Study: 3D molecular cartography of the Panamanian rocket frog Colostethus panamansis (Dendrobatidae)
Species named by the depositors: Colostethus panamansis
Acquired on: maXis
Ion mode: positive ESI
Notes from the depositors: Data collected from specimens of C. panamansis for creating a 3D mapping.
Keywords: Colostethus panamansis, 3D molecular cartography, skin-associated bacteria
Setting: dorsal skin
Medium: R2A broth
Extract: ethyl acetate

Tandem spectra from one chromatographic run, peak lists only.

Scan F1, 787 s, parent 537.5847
535.416;7%|492.552;6%|461.366;5%|377.395;8%|357.218;7%|308.122;6%|300.350;10%|299.358;26%|285.090;6%|284.330;12%|283.334;31%|282.327;100%|281.344;21%|279.172;5%|182.075;5%|151.169;5%|111.100;8%|95.104;6%

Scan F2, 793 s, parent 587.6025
584.301;65%|463.257;63%|425.142;56%|412.242;62%|404.215;71%|359.212;52%|342.208;52%|341.123;64%|325.126;69%|323.016;64%|297.170;100%|273.161;81%|249.165;62%|226.214;57%|223.174;65%|221.125;61%|181.083;57%|165.203;64%

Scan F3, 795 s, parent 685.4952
683.745;77%|683.410;74%|682.403;71%|531.388;74%|497.333;71%|496.361;70%|459.349;85%|433.284;74%|427.290;79%|397.325;70%|359.089;78%|357.266;73%|355.104;73%|215.150;76%|206.191;74%|189.045;73%|161.121;79%|118.103;100%

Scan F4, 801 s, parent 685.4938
685.486;100%|665.588;60%|656.126;55%|554.422;54%|552.418;71%|536.350;61%|497.365;93%|429.156;62%|428.324;59%|353.291;55%|282.102;57%|227.072;73%|186.057;58%|167.081;88%|141.913;60%|125.077;65%|103.139;54%|95.099;66%

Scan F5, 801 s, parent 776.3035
445.192;12%|431.156;20%|429.161;39%|371.164;52%|361.095;19%|360.086;18%|359.093;40%|357.133;25%|356.129;42%|355.130;100%|341.078;14%|300.110;14%|299.113;88%|297.129;24%|285.056;30%|225.082;39%|224.099;12%|223.103;53%

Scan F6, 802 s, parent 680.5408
665.570;5%|664.568;14%|663.565;32%|626.652;5%|609.497;11%|608.496;21%|607.494;55%|560.596;7%|553.425;9%|552.430;32%|551.421;100%|497.360;7%|496.355;20%|495.352;75%|439.274;30%|393.230;5%|359.095;5%|203.042;6%

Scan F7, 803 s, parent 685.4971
683.532;40%|683.411;41%|665.553;37%|625.380;37%|609.492;100%|608.484;40%|553.411;45%|552.436;70%|497.350;88%|496.349;85%|495.339;41%|389.325;38%|341.082;40%|298.993;37%|195.137;50%|194.120;39%|123.060;44%|111.028;43%

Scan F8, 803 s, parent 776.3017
431.155;8%|429.159;19%|373.144;8%|372.164;8%|371.161;30%|360.087;11%|359.088;34%|357.127;11%|356.130;24%|355.130;100%|341.077;13%|300.114;9%|299.110;42%|285.058;15%|225.082;11%|223.100;29%|167.084;9%|149.073;8%

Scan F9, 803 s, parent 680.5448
677.612;7%|677.518;5%|664.564;15%|663.560;41%|609.505;6%|608.494;31%|607.493;47%|591.362;4%|553.426;12%|552.431;23%|551.421;71%|545.367;3%|497.355;8%|496.348;26%|495.440;4%|495.348;100%|439.276;17%|281.138;3%

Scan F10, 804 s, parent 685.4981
683.738;46%|682.531;47%|665.573;56%|609.494;65%|608.505;66%|553.420;100%|552.379;45%|551.423;52%|547.419;46%|497.354;47%|495.336;45%|480.244;49%|331.172;44%|267.167;97%|173.101;43%|141.078;46%|137.167;42%|99.060;50%

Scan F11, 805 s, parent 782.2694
431.161;33%|375.145;26%|374.157;35%|361.088;70%|359.125;29%|359.086;54%|358.132;61%|357.127;100%|356.131;92%|355.130;90%|301.110;60%|300.112;45%|299.110;84%|286.062;30%|285.061;31%|225.084;29%|223.101;97%|124.104;27%

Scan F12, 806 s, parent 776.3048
445.195;8%|430.161;11%|429.161;21%|373.146;13%|371.164;27%|360.087;9%|359.089;42%|357.129;18%|356.131;31%|355.130;100%|341.074;10%|300.112;17%|299.114;61%|297.133;11%|285.056;22%|225.081;15%|223.101;34%|167.083;11%

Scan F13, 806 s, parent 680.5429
677.525;3%|664.568;10%|663.570;47%|609.504;8%|608.495;28%|607.490;63%|591.385;3%|553.425;6%|552.426;43%|551.419;82%|513.360;3%|497.355;7%|496.356;29%|495.349;100%|440.283;6%|439.280;24%|383.216;5%|247.178;3%

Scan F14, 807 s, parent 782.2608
432.158;28%|431.161;26%|373.165;33%|371.164;26%|361.085;39%|359.087;29%|358.128;24%|357.127;100%|356.132;41%|355.129;70%|301.119;40%|300.114;40%|299.113;58%|286.056;27%|285.055;36%|269.021;25%|225.085;32%|223.100;84%

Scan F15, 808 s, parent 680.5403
677.548;4%|677.517;3%|665.574;8%|664.582;13%|663.561;36%|609.491;7%|608.500;20%|607.494;72%|552.426;30%|551.421;89%|537.571;3%|497.354;4%|496.352;25%|495.350;100%|440.277;4%|439.282;36%|237.146;3%|235.143;3%

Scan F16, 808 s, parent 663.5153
608.506;21%|607.489;29%|552.421;24%|551.433;48%|496.356;21%|495.348;100%|440.281;20%|439.272;20%|384.202;10%|383.206;13%|345.214;9%|277.101;9%|273.068;7%|234.014;8%|231.184;8%|225.151;10%|117.108;7%|117.089;7%

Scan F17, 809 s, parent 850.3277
445.196;20%|431.158;14%|429.159;34%|373.149;17%|371.164;46%|360.085;18%|359.092;49%|357.131;30%|356.138;29%|355.129;100%|301.109;14%|300.125;14%|299.111;62%|285.052;27%|281.102;16%|224.103;11%|223.103;35%|221.120;10%

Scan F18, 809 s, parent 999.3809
445.198;15%|430.165;13%|429.155;28%|373.133;20%|372.167;22%|371.160;44%|360.083;13%|359.092;35%|357.125;25%|356.125;40%|355.128;100%|301.114;14%|300.115;12%|299.112;67%|285.059;16%|281.103;14%|239.134;16%|223.100;12%

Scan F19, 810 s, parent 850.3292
469.379;8%|445.193;13%|429.157;37%|415.103;12%|372.164;24%|371.162;48%|359.092;64%|357.129;28%|356.132;37%|355.124;100%|341.074;14%|303.070;12%|300.116;14%|299.113;50%|286.069;8%|285.044;13%|281.101;9%|223.105;16%

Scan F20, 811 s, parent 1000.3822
445.193;20%|431.158;14%|430.160;27%|429.162;50%|415.109;19%|373.150;27%|372.167;35%|371.163;63%|361.092;23%|359.089;23%|357.126;23%|356.130;46%|355.131;100%|300.110;15%|299.114;62%|297.134;20%|223.098;33%|167.082;19%

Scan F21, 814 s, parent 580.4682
578.769;40%|565.606;30%|503.499;31%|443.371;35%|386.295;32%|380.300;100%|367.245;31%|362.182;36%|339.220;31%|325.194;45%|299.347;30%|209.156;44%|205.111;34%|175.025;30%|165.120;38%|151.175;29%|124.105;32%|115.097;33%

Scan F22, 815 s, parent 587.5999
585.605;64%|585.334;48%|545.341;38%|529.206;41%|512.302;37%|448.478;40%|417.315;53%|396.230;38%|340.306;100%|247.142;41%|237.155;49%|231.134;72%|199.023;42%|197.109;44%|174.103;39%|163.094;43%|137.078;42%|124.066;46%

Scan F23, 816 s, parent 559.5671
428.195;43%|368.428;40%|358.321;42%|358.202;42%|347.108;75%|341.302;45%|340.305;100%|323.304;45%|322.285;71%|235.031;60%|234.048;41%|226.251;41%|209.238;40%|162.082;41%|157.133;48%|132.087;85%|121.121;49%|115.074;68%

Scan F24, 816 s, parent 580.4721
578.747;100%|563.498;58%|538.370;53%|417.197;54%|381.295;53%|380.301;75%|377.120;52%|373.249;56%|357.184;53%|325.125;53%|308.208;49%|291.223;57%|273.112;58%|261.296;49%|248.035;52%|247.066;57%|174.027;55%|139.158;59%

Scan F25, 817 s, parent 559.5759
470.287;51%|424.369;55%|402.394;55%|341.301;93%|340.295;63%|322.288;100%|312.207;53%|300.253;72%|299.251;53%|285.024;63%|241.162;50%|230.148;48%|221.126;51%|209.223;49%|182.061;52%|135.110;72%|132.087;88%|105.009;75%

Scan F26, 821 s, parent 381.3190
337.294;16%|336.284;100%|293.233;10%|291.216;71%|284.152;9%|279.222;21%|266.144;12%|236.167;27%|234.150;26%|225.197;23%|208.994;9%|206.157;10%|182.147;19%|180.131;35%|126.114;19%|125.087;11%|112.089;11%|98.080;18%

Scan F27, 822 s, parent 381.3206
379.281;16%|337.284;23%|336.283;100%|292.222;42%|291.225;81%|279.215;46%|263.180;14%|237.173;26%|236.172;20%|235.183;15%|234.151;57%|225.200;34%|207.153;17%|183.187;18%|180.133;24%|178.125;31%|126.112;19%|112.095;41%

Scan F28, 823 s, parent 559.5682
557.522;91%|428.378;60%|401.254;61%|397.225;66%|375.221;61%|340.304;100%|317.022;60%|267.174;69%|266.009;69%|235.296;68%|213.161;61%|211.120;71%|209.112;63%|181.016;60%|164.142;65%|123.055;70%|101.027;62%|97.095;65%

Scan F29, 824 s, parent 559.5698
557.677;84%|557.565;100%|515.394;60%|513.425;68%|416.265;92%|379.316;59%|365.247;67%|358.205;63%|289.078;60%|285.017;59%|267.185;78%|237.138;64%|229.084;73%|223.052;66%|214.131;61%|212.021;67%|209.178;76%|165.009;73%

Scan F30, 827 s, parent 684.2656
682.393;22%|681.408;25%|681.374;27%|495.351;18%|476.093;14%|431.151;13%|430.165;12%|429.163;26%|361.087;17%|360.083;25%|359.087;100%|355.132;30%|342.074;14%|299.116;12%|239.135;43%|225.085;12%|167.087;30%|149.068;13%

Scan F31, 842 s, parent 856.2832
717.104;37%|589.149;38%|447.194;46%|446.971;54%|374.166;39%|373.148;53%|361.091;55%|359.105;53%|357.146;85%|357.127;100%|356.115;39%|355.118;69%|339.177;38%|301.046;62%|300.114;43%|299.015;37%|285.055;42%|267.040;43%

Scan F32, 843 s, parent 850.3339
429.164;14%|373.153;22%|371.169;23%|360.088;11%|359.087;58%|357.132;17%|356.131;34%|355.133;100%|299.113;20%|297.134;13%|248.035;10%|239.140;13%|226.985;17%|226.081;10%|225.078;20%|223.098;36%|218.956;12%|167.086;19%

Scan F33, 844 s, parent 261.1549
227.162;43%|218.137;45%|216.165;47%|193.141;51%|186.088;100%|180.140;44%|177.168;47%|161.131;38%|157.124;56%|156.132;40%|125.113;39%|100.051;66%|97.047;68%

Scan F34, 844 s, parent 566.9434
371.155;7%|310.361;14%|303.248;7%|294.983;10%|282.334;15%|269.178;8%|267.129;6%|263.028;6%|248.034;28%|239.056;6%|227.070;8%|226.990;100%|226.032;7%|174.991;6%|158.992;52%|156.976;8%|133.007;12%|109.115;7%

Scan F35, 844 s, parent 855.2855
852.680;27%|435.156;23%|373.164;23%|371.169;27%|362.985;29%|361.089;33%|359.101;45%|357.128;44%|355.132;60%|341.053;27%|300.116;44%|251.066;25%|248.037;27%|226.990;100%|225.085;32%|224.092;22%|216.960;38%|158.991;52%

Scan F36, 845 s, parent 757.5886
691.638;34%|488.960;24%|439.058;22%|430.980;22%|420.962;34%|352.955;86%|285.048;22%|284.958;21%|251.069;22%|227.996;33%|226.988;61%|221.151;20%|218.950;21%|216.960;100%|206.927;21%|200.984;29%|177.149;20%|175.064;20%

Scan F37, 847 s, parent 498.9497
458.451;3%|451.335;4%|433.300;3%|335.243;4%|295.147;3%|293.219;3%|293.004;3%|249.038;4%|248.032;15%|227.989;3%|227.044;4%|226.989;97%|222.011;3%|204.042;4%|195.052;3%|177.005;3%|161.043;5%|158.990;100%

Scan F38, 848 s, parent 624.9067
623.137;27%|622.136;100%|558.117;6%|541.106;4%|540.099;11%|478.075;3%|476.068;3%|456.074;3%|414.031;2%|394.031;3%|352.960;5%|226.990;30%|218.956;9%|216.958;20%|158.992;11%

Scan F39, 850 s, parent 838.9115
566.981;4%|498.987;8%|430.988;34%|363.990;3%|362.987;43%|294.987;12%|227.991;7%|226.990;100%|158.991;13%

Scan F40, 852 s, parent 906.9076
702.983;4%|634.976;7%|566.979;12%|498.985;10%|431.993;3%|430.985;44%|363.988;3%|362.988;57%|294.991;12%|227.996;2%|226.991;100%|158.992;15%

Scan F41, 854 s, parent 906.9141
634.990;4%|566.986;8%|498.982;11%|444.327;3%|431.994;4%|430.989;37%|381.348;3%|364.000;7%|362.988;56%|317.109;3%|296.284;3%|294.988;11%|242.963;7%|232.935;4%|228.994;3%|226.988;100%|200.991;3%|158.989;8%

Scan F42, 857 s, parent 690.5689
552.599;6%|551.597;25%|550.584;40%|549.583;100%|313.327;6%|311.311;5%|283.339;3%|282.328;3%|280.309;4%|239.277;12%|237.260;6%|219.146;3%|139.132;3%|137.159;3%|135.135;2%|121.120;3%|111.136;3%|97.117;3%

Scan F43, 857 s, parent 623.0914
559.119;6%|558.114;25%|541.109;12%|540.099;100%|479.081;8%|478.073;41%|476.073;15%|456.065;17%|416.049;15%|414.049;9%|394.034;16%|374.031;6%|354.025;8%|352.026;9%|332.009;10%|289.995;8%|269.985;9%|245.979;6%

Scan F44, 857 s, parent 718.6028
579.617;10%|578.617;36%|577.615;78%|576.602;34%|575.600;100%|348.124;4%|339.352;5%|309.353;4%|308.352;7%|280.304;6%|265.300;19%|239.276;7%|237.262;7%|135.139;5%|123.136;8%|121.121;8%|97.115;5%|95.101;5%

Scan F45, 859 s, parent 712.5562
671.581;11%|669.565;30%|576.599;9%|575.600;100%|572.588;16%|571.566;46%|551.604;12%|550.583;14%|549.574;18%|311.302;10%|265.304;9%|237.262;9%|177.031;9%|164.035;40%|146.023;23%|123.136;9%|121.125;12%|120.987;27%

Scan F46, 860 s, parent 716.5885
579.627;6%|578.624;25%|577.615;100%|576.605;44%|575.601;96%|552.604;5%|339.344;7%|329.224;4%|311.298;4%|308.345;5%|287.175;4%|280.315;10%|265.298;6%|237.261;7%|139.130;5%|135.140;6%|109.116;7%|95.099;6%

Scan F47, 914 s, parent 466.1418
421.331;9%|360.205;9%|338.133;9%|318.097;10%|266.201;13%|257.168;9%|254.132;100%|251.215;9%|209.115;11%|208.117;24%|191.125;9%|190.108;32%|178.186;11%|178.097;27%|158.146;9%|152.075;14%|127.106;9%|112.068;10%

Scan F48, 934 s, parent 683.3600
659.702;6%|623.089;19%|622.080;100%|621.385;7%|620.826;7%|579.072;7%|566.549;7%|478.035;10%|456.039;7%|444.852;7%|407.196;7%|319.203;7%|309.118;6%|291.169;6%|213.105;9%|162.089;7%|152.077;13%|116.118;7%

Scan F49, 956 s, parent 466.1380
459.493;7%|455.306;8%|415.472;10%|402.935;7%|402.007;7%|362.231;7%|360.726;7%|343.746;7%|323.080;7%|284.697;8%|254.110;100%|236.101;26%|208.102;35%|190.092;33%|185.126;7%|184.112;9%|178.086;67%|152.070;16%

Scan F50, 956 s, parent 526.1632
478.028;8%|477.070;9%|448.069;8%|376.711;10%|368.180;9%|333.778;9%|315.138;23%|314.137;100%|305.020;8%|296.125;30%|268.130;8%|260.095;14%|242.098;10%|207.126;10%|198.141;8%|194.085;15%|153.073;10%|152.074;63%

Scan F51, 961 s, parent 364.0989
344.029;5%|308.016;6%|279.690;5%|263.045;5%|250.999;7%|248.006;5%|239.107;5%|232.162;5%|212.870;5%|208.107;5%|179.090;13%|178.089;12%|176.132;5%|167.059;5%|153.056;14%|152.131;6%|152.070;100%|135.042;9%

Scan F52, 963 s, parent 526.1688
420.855;2%|315.143;8%|314.139;46%|296.126;16%|278.117;12%|260.107;5%|243.076;3%|236.100;4%|232.100;3%|218.085;4%|194.085;22%|190.085;3%|176.072;11%|164.072;4%|154.073;3%|153.070;4%|152.069;100%|127.054;4%

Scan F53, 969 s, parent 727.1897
644.291;6%|622.119;6%|577.328;7%|555.873;7%|540.057;10%|477.101;6%|471.219;6%|367.147;6%|365.126;7%|364.095;43%|324.085;6%|310.046;5%|212.126;6%|177.130;7%|157.115;6%|153.071;11%|152.071;100%|110.083;7%

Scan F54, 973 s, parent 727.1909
622.092;3%|365.106;6%|364.098;30%|153.078;11%|152.069;100%

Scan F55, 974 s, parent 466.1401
428.206;9%|408.667;8%|288.008;8%|255.114;21%|254.114;100%|236.103;41%|218.091;8%|209.111;8%|208.100;29%|190.089;33%|178.089;40%|176.053;7%|163.083;7%|152.072;36%|136.076;7%|114.063;7%|112.060;11%|98.042;9%

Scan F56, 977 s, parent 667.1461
641.083;8%|625.314;8%|623.081;14%|622.087;100%|620.714;8%|551.236;9%|540.472;9%|540.043;8%|530.693;7%|522.999;7%|318.054;8%|232.101;8%|208.114;8%|169.121;8%|152.070;45%|144.017;8%|135.041;8%|112.061;14%

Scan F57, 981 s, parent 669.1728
624.086;8%|623.098;20%|622.088;100%|504.671;9%|488.229;5%|474.077;6%|453.254;6%|365.102;6%|267.005;6%|259.109;5%|255.010;6%|245.139;8%|243.071;6%|226.107;6%|185.191;6%|155.094;6%|152.068;34%|139.074;5%

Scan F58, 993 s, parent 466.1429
389.952;7%|376.849;7%|369.046;7%|255.113;15%|254.113;100%|236.105;22%|209.103;10%|208.102;58%|191.092;7%|190.092;22%|178.087;57%|162.069;6%|152.071;39%|148.070;6%|142.960;12%|136.074;15%|120.978;6%|116.081;7%

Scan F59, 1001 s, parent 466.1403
369.045;13%|337.275;6%|311.943;7%|255.131;7%|254.114;100%|236.102;16%|208.099;44%|199.097;7%|191.087;9%|190.093;29%|179.092;6%|178.087;35%|174.085;6%|165.005;9%|153.057;8%|152.071;10%|142.960;13%|112.065;6%

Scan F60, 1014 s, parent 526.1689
329.135;8%|314.135;35%|296.124;16%|279.115;11%|278.114;8%|260.102;11%|205.111;9%|197.078;9%|194.085;14%|177.069;11%|176.073;25%|164.073;8%|153.055;10%|152.095;8%|152.069;100%|136.075;9%|117.061;8%|97.033;11%

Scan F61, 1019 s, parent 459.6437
348.101;10%|306.082;6%|289.011;3%|277.024;3%|250.117;4%|248.097;4%|234.924;3%|226.098;7%|193.073;3%|175.059;3%|153.067;6%|152.070;100%|136.072;69%|135.040;4%|134.943;3%|113.068;3%|112.061;38%|97.037;22%

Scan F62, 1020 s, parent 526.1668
463.085;4%|395.992;4%|315.141;5%|314.136;28%|297.137;5%|296.113;4%|278.110;6%|266.058;4%|248.096;7%|213.032;5%|202.090;4%|195.087;5%|194.087;12%|166.013;4%|164.072;6%|153.076;6%|152.071;100%|103.046;6%

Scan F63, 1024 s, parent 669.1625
623.098;14%|622.088;100%|579.655;5%|563.258;5%|540.054;8%|538.071;5%|518.106;4%|478.858;5%|395.973;5%|347.039;4%|296.138;4%|248.095;5%|246.850;5%|213.044;4%|209.094;4%|208.104;5%|177.013;4%|152.070;27%

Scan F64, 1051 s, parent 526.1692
329.849;5%|314.141;30%|296.123;11%|278.114;12%|268.110;7%|260.097;5%|230.096;6%|218.090;9%|213.033;5%|204.112;6%|194.086;17%|190.094;5%|176.067;14%|164.071;11%|154.076;8%|153.073;6%|152.071;100%|97.055;7%

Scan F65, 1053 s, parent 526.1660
503.272;7%|436.247;9%|430.480;11%|314.132;26%|296.125;9%|294.874;6%|279.114;7%|278.112;11%|260.097;12%|260.041;6%|248.100;6%|213.033;10%|195.063;9%|194.084;39%|153.070;21%|152.071;100%|124.047;6%|97.038;7%

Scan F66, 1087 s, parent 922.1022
922.092;100%|730.007;10%|680.087;5%|589.894;7%|560.087;6%|476.165;5%|422.004;7%|411.945;5%|382.875;5%|262.916;7%|133.039;7%|132.115;7%

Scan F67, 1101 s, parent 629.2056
479.147;6%|478.144;26%|328.085;3%|327.075;4%|309.066;7%|259.122;3%|254.106;9%|248.103;5%|229.176;3%|226.095;3%|178.091;4%|153.078;3%|153.055;3%|152.070;100%|125.072;5%|113.066;5%|112.061;27%|97.037;22%

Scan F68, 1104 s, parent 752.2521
651.339;8%|651.196;11%|622.100;24%|586.263;8%|478.153;12%|348.111;10%|328.076;8%|315.145;10%|314.139;100%|296.122;15%|278.113;14%|248.102;9%|194.084;17%|155.086;8%|152.070;59%|137.061;10%|136.071;12%|128.091;11%

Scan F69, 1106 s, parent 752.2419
622.086;15%|541.079;8%|435.172;9%|409.219;9%|393.140;9%|364.093;8%|343.142;14%|339.167;8%|315.136;18%|314.138;100%|296.118;18%|286.209;9%|227.088;9%|194.081;25%|155.098;9%|153.073;10%|152.069;70%|133.069;8%

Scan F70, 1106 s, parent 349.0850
347.203;5%|300.130;4%|271.211;4%|237.125;4%|233.160;4%|229.076;4%|213.116;4%|195.128;4%|178.095;5%|168.037;4%|153.051;5%|152.069;17%|137.057;100%|136.075;13%|121.039;4%|119.098;4%|119.045;5%|110.042;4%

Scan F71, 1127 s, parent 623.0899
623.091;100%|558.069;31%|541.058;11%|540.056;92%|478.033;35%|476.035;17%|458.027;6%|456.027;19%|416.015;11%|414.013;15%|394.006;21%|353.989;6%|351.990;9%|331.982;13%|329.992;5%|311.976;4%|289.970;6%|269.960;5%

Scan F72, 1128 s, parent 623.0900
623.090;98%|558.067;35%|541.058;11%|540.055;100%|479.027;6%|478.032;42%|476.037;23%|458.026;7%|456.029;23%|416.009;14%|414.013;16%|394.007;26%|351.995;13%|331.984;13%|291.965;6%|290.955;6%|289.972;7%|287.973;6%

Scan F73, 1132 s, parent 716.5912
578.580;33%|577.570;94%|576.557;43%|575.555;100%|551.551;6%|339.324;10%|311.290;9%|309.317;6%|280.290;11%|219.227;13%|177.178;8%|165.190;7%|149.151;13%|137.142;6%|125.140;7%|121.109;8%|109.111;8%|95.093;7%

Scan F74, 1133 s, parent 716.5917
578.578;17%|577.569;78%|576.562;57%|575.559;100%|372.202;4%|340.331;6%|313.291;5%|311.293;6%|308.330;8%|280.289;10%|265.286;11%|238.244;5%|181.076;4%|167.164;6%|149.147;11%|135.130;5%|121.114;7%|113.104;4%
